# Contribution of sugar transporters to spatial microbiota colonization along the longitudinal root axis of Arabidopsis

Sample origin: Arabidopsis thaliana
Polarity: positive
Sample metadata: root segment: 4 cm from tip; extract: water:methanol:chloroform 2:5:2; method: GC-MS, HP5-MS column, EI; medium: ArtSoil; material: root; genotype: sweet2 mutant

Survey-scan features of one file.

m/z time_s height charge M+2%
268.9 876 1.2e3 - -
315.0 876 1.1e3 - -
173.0 876 6.7e3 - -
357.1 876 5.2e3 - -
330.1 876 4.4e3 - -
72.1 876 3.9e3 - -
258.1 876 3.7e3 - -
317.1 876 3.1e3 - -
99.0 876 2.6e3 - -
318.1 876 2.2e3 - -
70.0 876 1.7e3 - -
186.0 876 1.6e3 - -
242.0 876 1.6e3 - -
216.1 876 1.5e3 - -
145.0 876 1.5e3 - -
215.0 876 1.4e3 - -
302.1 876 1.3e3 - -
256.0 876 1.1e3 - -
263.1 876 4.7e3 - -
172.0 876 4.2e3 - -
202.0 876 4.0e3 - -
117.9 876 1.4e3 - -
198.0 876 1.3e3 - -
329.1 876 1.1e3 - -
117.0 876 7.5e3 - -
262.1 876 6.8e3 - -
84.0 876 4.0e3 - -
221.1 876 2.6e3 - -
252.9 876 1.0e3 - -
231.1 877 2.7e3 - -
163.0 877 1.9e3 - -
376.1 877 1.1e3 - -
214.0 877 1.1e3 - -
191.1 877 7.2e3 1 -
89.0 877 5.4e3 - -
114.0 877 4.3e3 - -
336.1 877 2.0e3 1 16
291.1 877 1.7e3 - -
366.1 877 1.4e3 - -
554.2 877 1.4e3 - -
